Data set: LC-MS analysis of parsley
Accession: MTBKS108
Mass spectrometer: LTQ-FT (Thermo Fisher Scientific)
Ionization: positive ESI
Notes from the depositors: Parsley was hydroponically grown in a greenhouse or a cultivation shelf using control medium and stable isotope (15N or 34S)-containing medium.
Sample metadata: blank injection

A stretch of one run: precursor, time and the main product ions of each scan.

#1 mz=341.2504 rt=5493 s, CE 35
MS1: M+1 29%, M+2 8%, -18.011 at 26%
109.066 2
121.130 2
123.077 4
175.036 2
249.189 3
301.275 6
307.355 6
314.345 11
323.738 2
325.306 100

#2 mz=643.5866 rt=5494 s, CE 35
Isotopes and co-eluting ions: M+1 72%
315.022 10
338.219 12
394.452 14
410.214 9
453.104 14
513.580 18
547.032 10
562.221 11
568.823 11
569.659 9
583.325 10
593.708 10
594.524 9
597.125 15
597.752 26
601.879 33
611.020 13
615.480 18
616.364 15
624.672 36
625.653 100
626.681 22

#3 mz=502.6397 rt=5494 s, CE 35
268.337 12
273.255 14
310.949 15
331.406 27
354.066 8
369.406 18
389.403 42
400.376 12
417.291 8
428.382 11
439.251 16
442.980 7
445.655 13
446.345 8
447.533 7
453.459 15
456.458 8
458.427 10
460.419 11
467.220 16
484.516 100
485.507 31

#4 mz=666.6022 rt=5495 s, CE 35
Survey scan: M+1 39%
283.299 9
313.188 8
370.268 7
385.330 9
418.226 7
495.472 8
505.181 6
509.284 7
531.493 13
553.274 8
591.102 7
603.574 8
604.476 8
606.422 6
607.350 9
608.595 9
617.589 7
620.179 11
621.288 12
630.509 15
648.518 100
649.402 30

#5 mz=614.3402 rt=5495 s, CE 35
208.980 10
219.026 8
273.150 10
284.160 9
287.957 9
325.226 10
423.387 17
425.151 31
429.192 9
457.198 10
546.832 9
550.296 10
551.699 16
554.640 9
567.586 49
568.648 29
573.621 17
578.436 12
582.420 12
595.624 100
596.521 62
597.344 26

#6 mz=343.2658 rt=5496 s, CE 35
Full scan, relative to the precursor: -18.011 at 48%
109.087 2
175.150 2
249.282 4
296.362 2
301.221 6
307.218 4
324.338 27
325.265 100

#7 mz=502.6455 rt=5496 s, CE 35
269.194 24
273.301 39
281.060 12
293.308 12
305.348 13
324.868 11
331.236 100
379.249 13
389.379 62
398.427 18
421.478 16
439.210 10
442.796 24
445.478 22
456.361 46
457.335 20
459.765 24
467.224 12
470.160 15
484.544 84
485.439 64
494.006 21

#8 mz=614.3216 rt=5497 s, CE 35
325.144 16
395.401 14
404.668 14
425.402 17
433.281 12
467.395 14
479.503 13
485.392 15
497.119 13
498.585 21
520.687 13
532.132 15
547.672 13
554.503 18
555.304 27
567.596 33
568.558 16
578.674 20
579.511 12
584.487 20
595.389 100
596.508 86

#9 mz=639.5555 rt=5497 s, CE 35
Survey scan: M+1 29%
302.994 10
313.001 8
341.241 8
369.293 9
371.282 24
387.267 24
389.381 100
406.301 21
407.051 52
411.439 9
513.167 7
521.929 9
535.691 14
579.612 12
581.532 8
592.588 10
593.325 8
594.379 10
611.679 32
620.933 79
621.683 82
622.666 10

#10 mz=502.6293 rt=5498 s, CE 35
271.201 17
311.164 15
331.243 85
369.250 16
389.367 54
398.022 17
427.506 22
443.301 20
445.827 25
446.476 14
453.031 30
453.972 12
454.964 20
457.653 14
458.418 18
459.896 11
461.217 18
467.664 15
475.355 14
484.227 100
485.351 82
493.423 23

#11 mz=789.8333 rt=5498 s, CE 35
314.078 33
359.208 29
364.205 33
415.273 42
509.423 46
519.624 48
542.114 35
551.124 42
571.609 60
609.446 41
626.931 47
659.449 53
664.521 33
674.615 33
701.603 33
729.854 100
743.865 80
758.195 55
771.687 83
772.673 52
778.290 32
780.463 42

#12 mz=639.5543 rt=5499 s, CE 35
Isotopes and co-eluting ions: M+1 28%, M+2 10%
233.096 6
249.241 5
303.301 6
369.283 6
371.242 23
387.260 24
389.422 61
405.197 4
406.951 45
451.466 4
553.316 4
577.630 4
579.363 8
581.484 5
593.176 11
595.516 6
603.495 14
611.608 28
620.554 19
621.512 100
622.574 12
623.320 5

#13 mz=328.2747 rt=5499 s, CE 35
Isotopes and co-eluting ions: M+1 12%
109.067 2
111.119 4
129.022 6
130.077 2
143.007 3
144.084 2
155.070 5
156.132 2
213.063 5
214.221 5
227.169 3
228.165 4
249.261 5
250.285 7
281.237 4
282.217 4
291.240 2
292.363 3
299.269 2
309.247 37
310.271 100

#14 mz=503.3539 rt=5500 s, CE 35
242.015 7
281.098 21
311.364 8
313.324 7
327.293 7
330.408 6
332.221 15
369.248 17
374.963 9
385.415 8
389.266 47
407.350 10
427.393 15
441.471 8
445.495 30
447.444 16
462.199 7
467.496 7
472.336 9
474.379 7
485.289 100
486.092 16

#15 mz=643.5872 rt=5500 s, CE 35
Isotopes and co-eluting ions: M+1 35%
222.811 12
283.314 27
335.225 19
341.000 20
365.345 13
371.219 12
391.262 13
409.976 18
429.397 15
441.360 16
473.570 15
475.721 17
481.534 16
527.167 15
570.979 11
583.555 20
607.390 24
611.934 15
616.107 19
624.607 47
625.541 100
626.674 35

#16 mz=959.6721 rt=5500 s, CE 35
363.066 31
383.266 20
427.818 10
445.433 17
519.278 21
553.659 11
658.350 22
706.702 16
757.683 10
802.952 13
806.373 18
827.864 11
855.579 13
871.527 11
898.814 20
901.848 25
912.536 67
916.448 20
924.071 11
940.816 100
941.770 56
957.742 10

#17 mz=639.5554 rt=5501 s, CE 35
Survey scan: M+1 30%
233.105 8
369.370 21
371.146 35
373.050 12
387.240 48
388.354 11
389.285 98
404.821 7
406.165 18
407.025 46
437.670 11
507.183 9
579.467 15
581.194 9
591.767 7
593.312 9
595.614 9
603.233 12
611.538 23
620.475 38
621.505 100
622.554 25

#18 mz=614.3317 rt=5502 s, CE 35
265.243 14
277.158 17
334.047 11
363.274 11
377.132 11
381.286 22
467.516 13
493.495 17
501.740 11
511.266 12
539.465 11
547.006 12
553.455 15
565.342 14
567.223 24
567.830 48
568.507 27
581.075 20
593.261 16
594.097 12
595.433 69
596.450 100

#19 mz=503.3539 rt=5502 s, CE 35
221.056 14
281.130 49
309.336 14
310.989 24
331.260 63
332.379 16
344.670 13
345.321 19
387.385 16
389.287 86
415.118 13
424.455 13
427.387 19
429.146 15
445.401 60
447.457 12
457.066 18
475.379 15
483.450 13
484.846 33
485.529 100
486.558 30

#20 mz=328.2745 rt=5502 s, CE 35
109.043 2
111.017 3
129.008 5
143.083 5
144.048 2
155.057 3
156.145 3
213.080 4
214.171 5
227.147 3
228.182 3
249.151 4
250.276 9
281.330 3
282.301 4
291.246 3
292.327 5
299.357 2
300.244 2
309.249 36
310.269 100

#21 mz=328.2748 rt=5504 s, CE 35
129.087 5
131.011 2
143.018 3
155.138 3
213.121 4
214.111 4
228.223 4
249.040 4
250.238 6
281.241 2
282.327 5
292.230 7
300.351 2
309.215 32
310.293 100

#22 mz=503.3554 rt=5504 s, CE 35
273.275 27
281.008 41
311.219 17
327.251 24
331.368 79
332.219 16
369.424 17
375.363 14
385.294 21
389.305 87
390.229 15
415.405 20
427.399 18
445.357 25
447.403 43
457.339 23
467.956 16
474.544 24
475.530 22
485.352 100
486.442 20
493.774 23

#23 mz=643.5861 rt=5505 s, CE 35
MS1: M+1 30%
293.359 15
305.130 11
389.173 23
390.405 14
391.234 17
392.388 10
393.472 11
407.185 11
411.361 9
432.935 15
455.418 9
483.110 14
505.400 11
569.631 11
582.055 10
585.737 11
597.118 15
612.524 18
616.777 14
624.587 60
625.418 100
626.311 19

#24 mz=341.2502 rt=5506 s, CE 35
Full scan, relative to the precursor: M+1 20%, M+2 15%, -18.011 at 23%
120.996 3
135.088 3
143.002 4
158.955 2
169.014 3
173.128 4
187.026 3
215.064 2
229.102 5
247.163 9
295.361 2
299.281 3
305.258 5
323.260 100

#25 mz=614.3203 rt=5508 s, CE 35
282.325 43
283.239 20
367.369 9
397.093 9
465.029 10
493.450 11
509.444 16
525.576 12
528.603 8
529.470 11
547.706 8
555.658 22
564.498 11
567.558 52
568.426 25
569.244 9
570.555 10
577.922 11
581.990 11
595.537 100
596.515 29
597.388 12

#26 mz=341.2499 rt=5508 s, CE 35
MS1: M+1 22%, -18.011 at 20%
121.158 3
135.112 4
143.040 5
159.000 2
165.025 3
169.094 3
173.041 4
187.169 3
215.103 3
228.287 3
229.199 6
247.232 9
295.307 3
299.304 3
305.263 4
313.347 3
323.261 100

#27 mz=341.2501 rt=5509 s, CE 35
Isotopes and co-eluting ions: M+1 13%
121.125 3
135.074 3
143.102 4
169.053 2
173.051 4
187.144 2
228.252 5
229.162 6
245.207 3
247.189 9
305.290 5
313.380 2
323.247 100

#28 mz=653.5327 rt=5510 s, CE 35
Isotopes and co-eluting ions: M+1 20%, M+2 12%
311.918 2
383.405 2
385.182 2
401.417 3
403.404 4
565.108 2
595.500 3
599.498 3
617.603 4
634.892 12
635.626 100
636.640 3

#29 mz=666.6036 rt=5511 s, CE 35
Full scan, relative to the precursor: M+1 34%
237.134 7
279.288 6
312.966 9
336.369 9
351.334 7
421.496 6
435.325 8
439.390 14
457.298 11
481.003 11
567.581 7
579.370 9
583.651 6
593.542 8
607.336 14
621.308 6
625.015 10
631.164 6
640.316 8
649.018 50
649.753 100
650.587 10

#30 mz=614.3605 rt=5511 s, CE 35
253.128 13
282.248 34
283.287 15
285.237 17
299.986 14
383.209 16
411.308 18
423.488 21
490.360 15
509.374 13
514.209 16
516.582 12
525.450 23
553.661 22
567.444 41
568.391 37
572.526 22
585.485 14
590.553 24
595.433 94
596.406 100
597.339 48

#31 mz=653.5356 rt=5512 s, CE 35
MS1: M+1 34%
247.192 4
363.132 2
383.236 2
389.293 7
403.442 6
425.293 3
443.504 5
455.456 2
457.353 2
471.729 3
472.337 2
481.495 3
547.614 2
593.138 3
599.505 4
607.115 3
612.161 3
622.928 4
635.081 46
635.721 100

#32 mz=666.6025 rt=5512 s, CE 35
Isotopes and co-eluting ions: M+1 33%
337.113 11
353.337 15
403.282 9
439.171 15
443.501 20
451.552 11
452.695 10
469.312 9
509.562 17
565.840 9
573.835 13
593.379 11
607.455 16
609.647 9
621.612 14
622.308 9
623.575 10
625.880 15
631.233 13
649.061 66
649.682 100
650.674 17

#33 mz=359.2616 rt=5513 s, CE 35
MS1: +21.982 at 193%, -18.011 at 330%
105.986 4
151.051 2
202.253 6
247.269 5
251.191 28
265.331 8
271.057 3
303.287 2
314.344 5
315.316 7
322.855 4
340.404 83
341.313 100

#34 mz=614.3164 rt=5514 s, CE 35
247.234 13
249.163 8
253.258 12
282.333 56
305.850 11
307.376 9
351.260 10
382.465 10
507.498 12
513.569 9
539.629 17
551.870 14
553.547 10
567.702 25
568.677 11
569.695 14
572.474 9
578.214 16
579.228 9
595.544 100
596.546 88
597.347 16

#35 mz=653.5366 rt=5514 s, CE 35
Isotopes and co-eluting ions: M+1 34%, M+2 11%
323.303 3
389.258 3
403.322 4
439.317 2
465.250 2
522.485 2
593.439 2
634.797 12
635.619 100

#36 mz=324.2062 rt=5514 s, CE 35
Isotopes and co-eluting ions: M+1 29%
212.124 2
268.174 100

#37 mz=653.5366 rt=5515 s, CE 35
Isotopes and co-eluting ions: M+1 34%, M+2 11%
229.106 3
357.287 3
373.334 3
384.664 2
389.198 8
406.937 4
408.724 3
453.091 3
487.394 3
525.549 3
542.733 2
561.767 2
601.671 2
609.426 4
612.072 3
619.039 5
627.437 5
631.911 2
636.050 6
636.741 100
637.756 69
638.932 6

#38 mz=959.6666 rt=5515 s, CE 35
447.060 10
515.411 14
619.343 14
679.564 19
692.092 29
693.904 11
701.966 11
758.750 27
765.480 11
788.422 16
797.766 12
800.788 14
820.357 24
828.112 11
875.008 14
878.775 13
898.203 16
913.308 48
914.285 26
930.931 12
941.108 39
941.713 100

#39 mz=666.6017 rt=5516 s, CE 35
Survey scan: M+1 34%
267.089 10
294.156 14
325.271 8
343.684 8
385.382 8
399.193 9
408.199 13
477.766 8
493.576 7
508.541 11
550.777 13
560.286 8
604.917 13
609.449 11
617.730 13
629.919 8
634.410 11
641.739 13
647.867 21
648.580 100
649.607 38
651.301 14

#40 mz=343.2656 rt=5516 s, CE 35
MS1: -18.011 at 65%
109.029 4
111.035 2
123.151 5
161.021 2
174.957 2
301.210 8
307.337 5
314.375 11
323.782 2
325.295 100

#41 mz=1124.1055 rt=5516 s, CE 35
331.291 24
335.333 15
483.416 10
568.369 38
633.571 59
697.855 39
741.733 30
796.030 25
873.521 100
878.988 35
892.343 40
990.143 51
991.099 17
992.351 30
1019.128 21
1037.727 22
1059.565 9
1069.761 41
1077.194 20
1104.987 42
1119.983 12

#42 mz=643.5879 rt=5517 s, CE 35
320.077 16
336.357 20
445.235 16
446.088 24
455.536 21
502.462 32
512.380 30
545.631 17
552.825 20
566.318 22
567.394 18
568.326 17
583.805 21
596.074 19
598.029 53
598.893 19
599.547 23
608.387 20
609.391 24
625.793 68
626.722 96
627.390 100

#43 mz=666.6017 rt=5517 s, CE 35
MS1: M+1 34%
201.988 12
311.706 13
327.314 11
337.343 15
339.714 11
341.200 12
396.488 9
415.482 15
467.661 12
479.395 9
537.425 10
567.126 10
607.575 18
611.310 18
621.513 13
622.293 17
623.541 23
630.936 10
640.048 14
648.632 31
649.583 100
650.427 21

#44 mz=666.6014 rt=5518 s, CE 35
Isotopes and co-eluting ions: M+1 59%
254.266 5
336.379 6
371.159 7
425.244 5
457.346 7
492.308 9
497.760 5
524.765 5
531.628 10
564.327 8
567.813 8
606.172 11
609.472 8
610.611 5
617.219 5
620.170 26
622.408 5
630.536 5
631.503 9
648.005 35
648.801 100
649.827 15

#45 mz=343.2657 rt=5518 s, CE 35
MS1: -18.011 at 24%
109.097 4
122.984 3
136.971 4
175.074 2
247.299 3
249.259 3
301.184 5
307.257 3
315.320 3
324.296 33
325.293 100

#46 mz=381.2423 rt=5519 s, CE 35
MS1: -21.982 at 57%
180.982 2
278.862 3
299.309 2
321.221 5
323.257 7
334.278 4
335.333 6
337.201 3
339.193 2
345.291 4
363.373 100
371.234 4
371.835 5

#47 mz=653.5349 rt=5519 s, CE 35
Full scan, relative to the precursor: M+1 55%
249.028 3
323.347 2
324.342 3
325.188 4
373.341 4
389.412 9
402.261 4
407.427 2
411.712 2
429.480 3
455.535 3
539.582 4
581.487 4
595.520 3
598.507 2
599.369 5
600.863 5
611.530 4
619.649 3
636.694 100
637.568 78
638.423 4

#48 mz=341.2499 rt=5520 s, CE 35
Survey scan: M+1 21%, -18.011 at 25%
108.938 4
111.053 2
123.098 2
137.146 3
175.014 2
247.215 2
249.289 2
301.257 7
307.252 6
315.358 3
324.325 34
325.247 100
326.161 2

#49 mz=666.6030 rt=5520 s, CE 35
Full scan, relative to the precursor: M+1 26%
222.866 12
311.094 28
321.339 13
358.357 17
474.078 18
576.267 12
578.735 15
592.263 17
604.728 12
605.505 12
606.589 13
609.457 12
610.444 34
620.339 31
622.754 14
623.737 12
625.875 12
631.728 26
643.818 19
648.099 58
648.784 100
649.528 24

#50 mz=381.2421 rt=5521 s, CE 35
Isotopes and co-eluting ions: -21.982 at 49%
283.008 2
293.233 2
305.287 3
323.173 3
335.143 5
337.199 2
339.681 8
345.388 4
363.267 100

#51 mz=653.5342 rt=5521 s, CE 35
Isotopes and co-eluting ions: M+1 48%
389.208 8
390.313 4
391.219 4
392.932 2
402.104 5
403.223 2
429.867 3
441.237 3
444.334 2
476.931 3
523.547 3
553.727 2
581.181 2
595.583 3
600.630 3
611.531 4
614.049 3
619.223 5
623.820 3
636.683 100
637.643 68
638.673 4

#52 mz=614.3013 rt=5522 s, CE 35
282.217 25
283.105 16
287.129 18
314.719 11
331.152 25
350.967 14
389.711 12
395.473 19
415.378 18
423.415 14
449.409 12
525.481 24
526.564 12
536.879 18
547.206 13
567.739 81
568.555 49
578.269 14
595.526 98
596.667 100
597.357 18
598.034 11

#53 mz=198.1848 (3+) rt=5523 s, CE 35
67.030 24
69.013 38
79.035 21
80.963 54
83.076 100
86.016 28
93.028 38
95.013 44
97.056 96
100.057 31
107.047 57
111.052 35
114.062 33
121.008 42
124.994 19
127.982 27
135.189 17
139.134 19
156.219 19
163.222 28
180.117 26
181.181 27

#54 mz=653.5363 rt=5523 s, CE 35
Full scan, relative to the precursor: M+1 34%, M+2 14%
247.285 4
265.248 5
306.907 2
387.165 4
389.054 6
401.315 8
403.416 3
407.280 3
439.512 4
593.501 3
597.878 2
599.539 6
607.943 3
611.627 2
635.139 25
635.752 100
636.615 63
637.517 5

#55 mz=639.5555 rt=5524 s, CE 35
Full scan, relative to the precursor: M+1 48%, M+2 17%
204.866 8
218.899 8
269.159 6
351.416 8
369.369 13
370.948 16
371.663 10
386.762 6
389.168 86
406.360 12
407.081 50
425.095 8
438.997 6
451.658 6
526.409 7
579.403 14
593.509 8
595.712 7
611.570 31
620.789 19
621.492 100
622.462 13

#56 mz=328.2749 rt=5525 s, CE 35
97.024 2
110.997 2
128.968 4
130.009 3
141.028 2
154.987 3
183.110 2
214.150 4
227.143 3
228.132 3
249.249 3
250.216 5
281.256 2
292.220 4
299.840 2
309.273 33
310.292 100

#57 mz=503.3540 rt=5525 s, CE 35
209.047 9
216.095 10
240.887 11
273.184 26
281.150 33
309.191 16
331.214 30
369.398 14
377.211 9
389.364 72
414.974 12
429.220 11
443.396 14
444.266 14
445.487 36
446.655 16
447.531 11
457.346 12
467.331 24
484.802 33
485.449 100
486.302 31

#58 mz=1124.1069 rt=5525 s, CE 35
451.496 51
493.597 31
591.340 92
598.599 28
599.204 26
695.901 50
779.182 56
780.214 77
812.713 60
875.531 81
883.757 44
1045.084 70
1049.488 69
1063.937 46
1066.048 58
1077.491 100
1078.306 44
1079.778 44
1092.008 77
1096.337 43
1106.247 33
1121.805 34

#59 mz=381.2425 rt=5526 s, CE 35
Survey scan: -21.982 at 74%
241.135 2
293.234 4
307.103 3
319.204 3
321.205 4
323.337 3
335.334 4
337.297 3
339.933 4
345.266 2
363.224 100
364.857 2
371.701 4

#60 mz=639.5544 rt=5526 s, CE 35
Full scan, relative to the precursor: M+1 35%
229.245 5
369.356 18
371.333 7
387.184 10
389.370 50
406.818 47
429.670 7
452.362 4
455.275 5
466.003 4
536.582 5
557.578 4
565.561 6
579.507 11
592.918 7
593.793 8
598.190 5
603.235 4
611.613 15
620.869 16
621.551 100
622.508 8

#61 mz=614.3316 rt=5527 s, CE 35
247.006 12
273.307 20
281.315 19
282.292 35
295.306 12
376.746 12
382.351 12
414.738 14
425.140 11
443.543 11
465.563 11
474.928 14
553.546 31
554.876 17
567.601 22
568.418 24
570.034 32
572.823 16
585.664 23
595.386 54
596.544 100
597.372 23

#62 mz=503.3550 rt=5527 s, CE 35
271.283 8
273.259 19
281.097 26
321.107 10
327.296 18
329.390 6
331.326 44
363.422 9
369.280 7
385.242 14
389.391 61
390.446 7
398.141 8
415.071 14
428.392 8
445.426 25
447.383 14
457.212 15
462.034 7
475.002 12
485.294 100
486.260 7

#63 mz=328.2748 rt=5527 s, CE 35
97.086 2
109.126 2
110.900 3
128.955 6
141.011 2
155.060 3
169.120 2
200.029 2
213.102 5
214.161 6
227.247 3
228.209 3
249.258 6
250.184 6
281.127 3
291.256 4
292.357 3
299.217 3
300.314 3
309.250 38
310.345 100
